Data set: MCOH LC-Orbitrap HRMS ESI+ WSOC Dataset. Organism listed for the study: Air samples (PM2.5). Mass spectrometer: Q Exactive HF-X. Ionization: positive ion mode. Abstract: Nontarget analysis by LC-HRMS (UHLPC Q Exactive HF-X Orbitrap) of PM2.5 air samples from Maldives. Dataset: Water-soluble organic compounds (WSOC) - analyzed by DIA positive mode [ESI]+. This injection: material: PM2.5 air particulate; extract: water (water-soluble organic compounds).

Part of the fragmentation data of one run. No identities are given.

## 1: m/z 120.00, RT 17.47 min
50.015 (2075), 51.023 (2008),
53.003 (2263), 53.039 (2619),
55.018 (1289), 55.055 (6987),
56.050 (1148), 58.029 (2912),
58.065 (7201), 59.049 (9999),
59.061 (2047), 59.073 (4834),
60.045 (3379), 62.929 (2344),
62.982 (1313), 64.927 (1094),
65.039 (9940), 67.054 (5224),
69.034 (1521), 69.070 (3474),
78.999 (1288), 79.059 (4465),
81.077 (4274), 91.059 (6205),
93.038 (1251), 93.074 (1769),
95.053 (2939), 95.090 (1396),
98.988 (6406), 100.079 (7416),
103.057 (925), 105.046 (1927),
105.071 (2301), 107.050 (978),
111.044 (1216), 118.086 (3986)

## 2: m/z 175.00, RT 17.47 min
51.023 (2206), 53.002 (1248),
53.039 (2273), 55.055 (4545),
57.070 (6586), 62.929 (3930),
63.023 (4257), 64.927 (1877),
65.039 (6738), 67.054 (1667),
69.070 (2073), 73.028 (4072),
79.059 (2075), 81.077 (2142),
83.093 (5580), 91.059 (2732),
93.074 (1813), 95.053 (2729),
95.090 (1848), 100.115 (2541),
101.062 (1212), 105.035 (1202),
105.046 (1706), 105.071 (1760),
107.087 (1705), 115.054 (1479),
119.086 (1258), 121.028 (4956),
121.040 (3056), 133.028 (2629),
135.044 (3711), 138.993 (4841),
140.991 (2170), 149.023 (9999),
163.039 (6884), 171.138 (1970)

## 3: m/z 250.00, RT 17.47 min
53.039 (2140), 55.055 (4738),
57.070 (7792), 59.061 (1327),
65.039 (4494), 67.054 (3974),
69.070 (4167), 71.086 (3061),
77.041 (1492), 79.059 (3574),
81.077 (5336), 83.093 (3423),
85.108 (1650), 91.059 (6332),
93.074 (2263), 95.053 (2093),
95.090 (6332), 97.104 (2163),
105.046 (1372), 105.071 (2340),
107.087 (2546), 109.101 (4406),
115.054 (3257), 119.086 (1886),
121.101 (2468), 123.117 (2722),
128.062 (2903), 133.101 (2001),
135.117 (2071), 141.070 (1743),
145.101 (1415), 147.117 (1911),
149.023 (9999), 149.132 (1739),
159.117 (1503), 171.138 (3315)

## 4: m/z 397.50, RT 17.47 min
55.055 (1485), 57.070 (2456),
59.061 (9999), 62.982 (571),
67.054 (1296), 69.070 (1792),
71.086 (1198), 79.059 (1490),
81.077 (1394), 83.093 (623),
85.108 (654), 89.066 (1885),
91.059 (1831), 93.074 (676),
95.053 (510), 95.090 (1251),
96.085 (927), 98.987 (1376),
105.071 (949), 109.101 (792),
111.117 (614), 114.091 (1715),
117.070 (501), 123.117 (557),
128.062 (607), 128.953 (858),
133.086 (1360), 133.101 (540),
149.023 (536), 171.138 (1007),
187.112 (1494), 268.263 (682),
322.249 (675), 340.259 (525),
347.119 (541), 371.162 (549)

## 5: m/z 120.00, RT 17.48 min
50.015 (2489), 51.023 (1825),
53.003 (2250), 53.039 (3051),
55.018 (1274), 55.055 (7245),
56.050 (1054), 58.029 (3615),
58.065 (7260), 59.049 (9999),
59.061 (2215), 59.073 (5751),
60.045 (3674), 62.929 (2264),
62.982 (1243), 64.927 (1089),
65.039 (9335), 67.054 (5019),
69.034 (1545), 69.070 (3132),
71.049 (933), 78.999 (992),
79.059 (4462), 81.077 (3576),
91.059 (6357), 93.038 (1439),
93.074 (1887), 95.053 (2695),
95.090 (1422), 98.988 (6054),
100.079 (6786), 103.057 (959),
105.046 (2159), 105.071 (2092),
111.044 (1158), 118.086 (4392)

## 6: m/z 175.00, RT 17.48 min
51.023 (2250), 53.002 (1273),
53.039 (2012), 55.055 (4025),
57.070 (5131), 62.929 (2629),
63.023 (4145), 65.039 (7387),
67.054 (1647), 69.070 (2101),
72.044 (1268), 73.028 (2820),
79.059 (2191), 81.077 (2213),
83.093 (5283), 91.059 (2695),
93.038 (1356), 93.074 (1557),
95.053 (2610), 95.090 (1987),
100.115 (2680), 105.046 (1848),
105.071 (1611), 107.087 (1525),
115.054 (1367), 118.086 (1203),
119.086 (1213), 121.028 (5537),
121.040 (3195), 133.028 (2734),
135.044 (3606), 138.993 (3452),
140.991 (1662), 149.023 (9999),
163.039 (6679), 171.138 (1532)

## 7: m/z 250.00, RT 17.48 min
53.039 (2372), 55.055 (5737),
57.070 (8778), 59.061 (2065),
65.039 (4765), 67.054 (4824),
69.070 (4968), 71.086 (3518),
77.041 (1599), 79.059 (4204),
81.077 (6303), 83.093 (3969),
85.108 (1853), 88.082 (1671),
91.059 (6723), 93.074 (2556),
95.053 (2308), 95.090 (6840),
97.104 (2651), 105.046 (1582),
105.071 (2649), 107.087 (2434),
109.101 (5185), 115.054 (3335),
119.086 (1907), 121.101 (2666),
123.117 (2627), 128.062 (2973),
133.101 (2181), 135.117 (2267),
141.070 (1638), 147.117 (2102),
149.023 (9999), 149.132 (1820),
159.117 (1771), 171.138 (2778)

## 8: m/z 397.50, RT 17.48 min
53.039 (489), 55.055 (1654),
57.070 (2268), 59.061 (9999),
62.982 (572), 65.039 (461),
67.054 (1340), 69.070 (1802),
71.086 (1200), 79.059 (1592),
81.077 (1378), 83.093 (580),
85.108 (544), 89.066 (1787),
91.059 (1828), 93.074 (680),
95.053 (506), 95.090 (1145),
96.085 (978), 98.988 (1248),
105.071 (986), 109.101 (797),
111.117 (579), 114.091 (1902),
119.086 (488), 123.117 (491),
128.062 (561), 128.953 (848),
133.086 (1240), 149.023 (610),
171.138 (723), 187.112 (1128),
268.263 (993), 322.249 (666),
340.259 (546), 347.119 (530)

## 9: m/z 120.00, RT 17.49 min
50.015 (1728), 51.023 (1717),
53.003 (1880), 53.039 (2296),
55.018 (953), 55.055 (5668),
56.050 (916), 58.029 (2776),
58.065 (5766), 59.049 (9999),
59.061 (1559), 59.073 (4228),
60.045 (3056), 62.929 (1775),
62.982 (1067), 64.927 (902),
65.039 (7743), 67.054 (4406),
69.034 (1384), 69.070 (2978),
71.049 (768), 78.999 (1036),
79.059 (3908), 81.077 (3120),
91.059 (5517), 93.038 (1231),
93.074 (1477), 95.053 (2479),
95.090 (983), 98.988 (5078),
100.079 (5722), 103.057 (901),
105.046 (1839), 105.071 (1888),
111.044 (1139), 118.086 (3823)

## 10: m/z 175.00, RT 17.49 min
51.023 (2135), 53.039 (1982),
55.055 (3930), 57.070 (4084),
62.929 (2556), 63.023 (3715),
65.039 (7211), 67.054 (1565),
69.070 (1919), 72.044 (1177),
73.028 (2197), 79.059 (2129),
81.077 (2181), 83.093 (5073),
91.059 (2702), 93.038 (1157),
93.074 (1605), 95.053 (2512),
95.090 (1909), 100.115 (2467),
105.035 (1326), 105.046 (1992),
105.071 (1716), 107.087 (1568),
111.044 (1197), 115.054 (1326),
118.086 (1165), 119.086 (1180),
121.028 (5561), 121.040 (3027),
133.028 (2700), 135.044 (3608),
138.993 (3139), 140.991 (1399),
149.023 (9999), 163.039 (6796)

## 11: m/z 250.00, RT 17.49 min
53.039 (2269), 55.055 (4873),
57.070 (7177), 59.061 (1858),
65.039 (4519), 67.054 (4240),
69.070 (4558), 71.086 (3095),
77.041 (1622), 79.059 (4065),
81.077 (5932), 83.093 (3420),
85.108 (1684), 88.082 (1953),
91.059 (6371), 93.074 (2502),
95.053 (2292), 95.090 (6845),
97.104 (2273), 105.046 (1627),
105.071 (2632), 107.087 (2549),
109.101 (4941), 115.054 (3222),
119.086 (2114), 121.101 (2446),
123.117 (2690), 128.062 (2632),
133.101 (2038), 135.117 (2035),
141.070 (1764), 145.101 (1466),
147.117 (1946), 149.023 (9999),
149.133 (1902), 171.138 (2008)

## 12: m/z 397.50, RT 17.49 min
53.039 (504), 55.055 (1586),
57.070 (2204), 59.061 (9999),
62.982 (589), 67.054 (1437),
69.070 (1732), 71.086 (1250),
79.059 (1632), 81.077 (1396),
83.093 (613), 85.108 (549),
89.066 (1961), 91.059 (1974),
93.074 (657), 95.053 (518),
95.090 (1200), 96.085 (942),
98.988 (1258), 105.071 (971),
109.101 (825), 111.117 (564),
114.091 (1835), 119.086 (539),
123.117 (562), 128.062 (528),
128.953 (818), 133.086 (1350),
149.023 (669), 165.091 (596),
171.138 (588), 187.112 (983),
268.263 (1252), 322.249 (687),
340.259 (510), 347.120 (555)

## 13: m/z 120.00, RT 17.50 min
50.015 (2280), 51.023 (1966),
53.003 (2295), 53.039 (2610),
55.018 (1185), 55.055 (6762),
56.050 (945), 58.029 (3764),
58.065 (6435), 59.049 (9999),
59.061 (1681), 59.073 (4494),
60.045 (3393), 62.929 (1568),
62.982 (1241), 65.039 (9145),
67.054 (5058), 69.034 (1860),
69.070 (3291), 71.049 (1011),
78.999 (1175), 79.059 (4296),
81.077 (3364), 91.059 (5493),
93.038 (1456), 93.074 (1452),
95.053 (2751), 95.090 (1249),
98.988 (5859), 100.079 (7846),
103.056 (1016), 105.046 (2284),
105.071 (2030), 111.044 (1395),
115.054 (908), 118.086 (3601)

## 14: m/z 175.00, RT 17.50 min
51.023 (2189), 53.003 (1147),
53.039 (2047), 55.055 (3982),
57.070 (3530), 62.929 (2324),
63.023 (4328), 65.039 (7441),
67.054 (1593), 69.070 (1959),
72.044 (1194), 73.028 (1771),
79.059 (2189), 81.077 (2272),
83.093 (4702), 91.059 (3247),
93.038 (1341), 93.074 (1750),
95.053 (3005), 95.090 (1925),
100.115 (2352), 105.035 (1329),
105.046 (1736), 105.071 (2099),
107.087 (1529), 111.044 (1247),
115.054 (1495), 119.086 (1214),
121.028 (5551), 121.040 (3195),
133.028 (2671), 135.044 (3816),
138.993 (2575), 140.991 (1222),
149.023 (9999), 163.039 (6757)

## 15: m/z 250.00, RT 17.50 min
53.039 (2391), 55.055 (5107),
57.070 (6391), 59.061 (1526),
65.039 (4633), 67.054 (4511),
69.070 (4289), 71.086 (2973),
77.041 (1559), 79.059 (4194),
81.077 (5698), 83.093 (3388),
85.108 (1612), 88.082 (1916),
91.059 (6928), 93.074 (2401),
95.053 (2368), 95.090 (6493),
97.104 (2318), 105.046 (1534),
105.071 (2903), 107.087 (2551),
109.101 (4814), 115.054 (3623),
119.085 (2010), 121.101 (2727),
123.117 (2556), 128.062 (2790),
133.101 (1869), 135.117 (2087),
141.070 (1795), 147.117 (1874),
149.023 (9999), 149.132 (1546),
159.117 (1555), 171.138 (1581)

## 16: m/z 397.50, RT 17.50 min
53.039 (483), 55.055 (1521),
57.070 (2134), 59.061 (9999),
62.982 (550), 67.054 (1242),
69.070 (1579), 71.086 (1330),
79.059 (1616), 81.077 (1319),
83.093 (536), 85.108 (501),
89.066 (2004), 91.059 (1983),
93.074 (699), 95.053 (609),
95.090 (1039), 96.085 (971),
98.988 (1203), 105.071 (994),
109.101 (746), 111.117 (534),
114.091 (1883), 119.086 (493),
121.065 (550), 123.117 (546),
128.953 (663), 133.086 (1461),
149.023 (685), 165.091 (696),
187.112 (702), 268.263 (992),
271.154 (715), 322.249 (712),
340.259 (574), 385.178 (495)

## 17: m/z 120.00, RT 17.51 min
50.015 (1820), 51.023 (1673),
53.003 (1887), 53.039 (2387),
55.018 (1160), 55.055 (5947),
56.050 (994), 58.029 (3545),
58.065 (6259), 59.049 (9999),
59.061 (1701), 59.073 (4638),
60.045 (3064), 62.929 (1232),
62.982 (945), 65.039 (8261),
67.054 (4108), 69.034 (1623),
69.070 (2890), 70.065 (862),
71.049 (754), 78.999 (834),
79.059 (3620), 81.077 (2964),
91.059 (5317), 93.038 (1176),
93.074 (1559), 95.053 (2473),
95.090 (1207), 98.988 (5092),
100.079 (7001), 103.057 (1012),
105.046 (1804), 105.071 (2008),
111.044 (1175), 118.086 (3576)

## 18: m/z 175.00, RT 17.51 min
50.015 (1356), 51.023 (2649),
53.003 (1251), 53.039 (2414),
55.055 (4279), 57.070 (3335),
62.929 (2433), 63.023 (4758),
65.039 (8407), 67.054 (1857),
69.070 (2104), 72.044 (1284),
73.028 (1866), 79.059 (2491),
81.077 (2319), 83.093 (4965),
91.059 (4121), 93.038 (1344),
93.074 (1793), 95.053 (3178),
95.090 (1914), 100.115 (2383),
105.035 (1439), 105.046 (2026),
105.071 (2629), 107.087 (1614),
115.054 (1756), 119.086 (1437),
121.028 (5595), 121.040 (3613),
133.028 (2822), 135.044 (3996),
138.993 (2158), 149.023 (9999),
161.096 (1850), 163.039 (7133)

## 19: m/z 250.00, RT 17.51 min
53.039 (2170), 55.055 (4763),
57.070 (6269), 65.039 (4868),
67.054 (4082), 69.070 (4228),
71.086 (3147), 77.041 (1514),
79.059 (3947), 81.077 (5371),
83.093 (3454), 85.108 (1504),
88.082 (1822), 91.059 (6542),
93.074 (2817), 95.053 (2386),
95.090 (6518), 97.104 (2290),
105.046 (1528), 105.071 (2546),
107.087 (2634), 109.101 (4826),
115.054 (3728), 119.086 (2118),
121.101 (2695), 123.117 (2856),
128.062 (2883), 133.101 (2114),
135.117 (2146), 141.070 (1716),
147.117 (1976), 149.023 (9999),
149.133 (1573), 159.117 (1639),
161.096 (1608), 161.132 (1511)

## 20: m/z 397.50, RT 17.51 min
55.055 (1484), 57.070 (2253),
59.061 (9999), 62.982 (553),
67.054 (1263), 69.070 (1666),
71.086 (1598), 79.059 (1532),
81.077 (1340), 83.093 (535),
89.066 (2164), 91.059 (2220),
93.074 (743), 95.053 (534),
95.090 (1069), 96.085 (992),
98.988 (1125), 105.071 (1120),
109.101 (750), 111.117 (537),
114.091 (1787), 117.070 (536),
121.065 (668), 123.117 (543),
128.953 (608), 133.086 (1792),
149.023 (705), 161.096 (851),
165.091 (970), 187.112 (574),
205.122 (580), 268.263 (765),
271.154 (980), 322.249 (679),
347.120 (534), 385.178 (854)

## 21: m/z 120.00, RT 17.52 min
50.015 (2193), 51.023 (2053),
53.003 (2365), 53.039 (2837),
55.018 (1194), 55.055 (6391),
56.050 (1085), 58.029 (3845),
58.065 (7006), 59.049 (9999),
59.061 (2037), 59.073 (5346),
60.045 (3938), 62.929 (2303),
62.982 (1110), 64.927 (1293),
65.039 (9491), 67.054 (4594),
69.034 (1725), 69.070 (3017),
71.049 (873), 78.999 (1091),
79.059 (4218), 81.077 (3174),
91.059 (6274), 93.038 (1233),
93.074 (1545), 95.053 (2986),
95.090 (1279), 98.988 (6069),
100.079 (7953), 103.057 (1090),
105.046 (2220), 105.071 (2212),
111.044 (1213), 118.086 (4030)

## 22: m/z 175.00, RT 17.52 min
50.015 (1181), 51.023 (2605),
53.039 (2268), 55.055 (4045),
57.070 (2654), 62.929 (1815),
63.023 (4448), 65.039 (7773),
67.054 (1598), 69.070 (1875),
72.044 (1233), 79.059 (2359),
81.077 (1942), 83.093 (5000),
91.059 (4504), 93.074 (1788),
95.053 (3239), 95.090 (1806),
100.115 (2175), 105.035 (1277),
105.046 (2180), 105.071 (2912),
107.087 (1548), 111.044 (1255),
115.054 (1775), 119.085 (1277),
121.028 (5356), 121.040 (3274),
133.028 (2771), 135.044 (3916),
138.993 (2683), 140.991 (1277),
146.073 (1461), 149.023 (9999),
161.096 (2666), 163.039 (6850)

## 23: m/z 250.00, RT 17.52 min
53.039 (2761), 55.055 (5644),
57.070 (6430), 59.061 (1747),
65.039 (5395), 67.054 (4585),
69.070 (4670), 71.086 (3091),
77.041 (1684), 79.059 (4433),
81.077 (5663), 83.093 (3344),
91.059 (7651), 93.074 (2859),
95.053 (2739), 95.090 (6552),
97.104 (2187), 105.046 (1863),
105.071 (2551), 107.087 (2683),
109.101 (4790), 115.054 (4116),
119.086 (1992), 121.101 (2610),
123.117 (2990), 128.062 (3034),
133.101 (1825), 135.117 (2158),
141.070 (1965), 145.101 (1506),
147.117 (1778), 149.023 (9999),
149.133 (1556), 159.117 (1750),
161.096 (2145), 205.122 (1954)

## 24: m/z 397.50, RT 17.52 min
55.055 (1703), 57.070 (2344),
59.061 (9999), 67.054 (1333),
69.070 (1778), 71.086 (1671),
77.041 (533), 79.059 (1816),
81.077 (1382), 83.093 (534),
89.066 (2361), 91.059 (2510),
93.074 (794), 95.053 (617),
95.090 (987), 96.085 (968),
98.988 (1215), 105.071 (1119),
109.101 (714), 111.117 (542),
114.091 (1931), 117.070 (611),
119.086 (541), 121.065 (801),
133.086 (1750), 149.023 (743),
161.096 (1075), 165.091 (1087),
177.112 (590), 205.122 (763),
268.263 (571), 271.154 (967),
315.180 (706), 322.249 (644),
340.259 (550), 385.178 (1202)

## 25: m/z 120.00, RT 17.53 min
50.015 (2066), 51.023 (1800),
53.003 (1739), 53.039 (2737),
55.018 (1060), 55.055 (6884),
56.050 (1031), 58.029 (3654),
58.065 (6757), 59.049 (9999),
59.061 (1867), 59.073 (5703),
60.045 (3759), 62.929 (1903),
65.039 (9296), 67.054 (4675),
69.034 (1573), 69.070 (3283),
70.065 (968), 78.999 (1117),
79.059 (4545), 81.077 (3344),
91.059 (6659), 93.038 (1357),
93.074 (1362), 95.053 (3029),
95.090 (1329), 98.988 (6039),
100.079 (7363), 103.057 (1199),
105.046 (2367), 105.071 (2531),
111.044 (1344), 115.054 (1060),
117.070 (984), 118.086 (4628)

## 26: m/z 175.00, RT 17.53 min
50.015 (1407), 51.023 (2531),
53.039 (2403), 55.055 (4096),
57.070 (2400), 62.929 (2270),
63.023 (4746), 65.039 (7807),
67.054 (1597), 69.070 (1838),
72.044 (1262), 79.059 (2378),
81.077 (2191), 83.093 (5258),
91.059 (4458), 93.074 (1878),
95.053 (3120), 95.090 (1741),
100.115 (2571), 105.035 (1346),
105.046 (2146), 105.071 (2815),
107.087 (1389), 115.054 (1824),
119.086 (1215), 121.028 (5288),
121.040 (3012), 131.086 (1219),
133.028 (2756), 135.044 (3986),
138.993 (3010), 140.991 (1428),
146.073 (1295), 149.023 (9999),
161.096 (2863), 163.039 (6806)

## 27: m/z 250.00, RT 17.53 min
53.039 (2132), 55.055 (4668),
57.070 (6010), 59.061 (1642),
65.039 (4812), 67.054 (4116),
69.070 (4697), 71.086 (3200),
77.041 (1470), 79.059 (3830),
81.077 (5556), 83.093 (3447),
91.059 (6738), 93.074 (2712),
95.053 (2356), 95.090 (6894),
97.105 (2131), 105.046 (1614),
105.071 (2431), 107.087 (2573),
109.101 (4445), 115.054 (3652),
119.086 (2049), 121.065 (1474),
121.101 (2534), 123.117 (2588),
128.062 (2656), 133.101 (1909),
135.117 (2219), 141.070 (1781),
147.117 (1959), 149.023 (9999),
149.133 (1697), 159.117 (1732),
161.096 (2110), 205.122 (2279)

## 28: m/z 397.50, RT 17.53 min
55.055 (1546), 57.070 (2245),
59.061 (9999), 67.054 (1117),
69.070 (1489), 71.086 (1771),
77.041 (506), 79.059 (1571),
81.077 (1233), 83.093 (487),
85.108 (489), 89.066 (2326),
91.059 (2408), 93.074 (737),
95.053 (585), 95.090 (1010),
96.085 (984), 98.988 (1099),
105.071 (1059), 109.101 (770),
114.091 (1824), 117.070 (707),
119.086 (486), 121.065 (790),
133.086 (1863), 149.023 (663),
161.096 (1034), 165.091 (1039),
177.112 (589), 205.122 (649),
271.154 (1034), 315.180 (869),
322.249 (643), 340.259 (548),
347.120 (502), 385.178 (1337)

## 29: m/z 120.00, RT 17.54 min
50.015 (1908), 51.023 (2093),
53.003 (2081), 53.039 (2605),
55.018 (1118), 55.055 (6288),
56.050 (1315), 58.029 (3469),
58.065 (7114), 59.049 (9999),
59.061 (1855), 59.073 (5107),
60.045 (3186), 62.929 (2367),
64.927 (1080), 65.039 (9457),
67.054 (4670), 69.034 (1792),
69.070 (3066), 78.999 (1044),
79.059 (4494), 81.077 (3405),
91.059 (6640), 93.038 (1355),
93.074 (1721), 95.053 (3015),
95.090 (1267), 98.988 (5615),
100.079 (7377), 103.057 (984),
105.046 (2120), 105.071 (2496),
111.044 (1193), 115.054 (1478),
117.070 (1161), 118.086 (4047)

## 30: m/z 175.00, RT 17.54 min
50.015 (1226), 51.023 (2822),
53.003 (1278), 53.039 (2330),
55.055 (3901), 57.070 (2466),
62.929 (2685), 63.023 (5043),
64.927 (1251), 65.039 (8329),
67.054 (1907), 69.070 (1960),
72.044 (1318), 79.059 (2585),
81.077 (2281), 83.093 (4904),
91.059 (4323), 93.074 (2130),
95.053 (3401), 95.090 (2053),
100.115 (2512), 105.035 (1366),
105.046 (2384), 105.071 (2988),
107.087 (1802), 115.054 (1709),
119.086 (1473), 121.028 (5468),
121.040 (3283), 133.028 (2937),
135.044 (4299), 138.993 (2406),
146.073 (1262), 149.023 (9999),
161.096 (2593), 163.039 (7460)
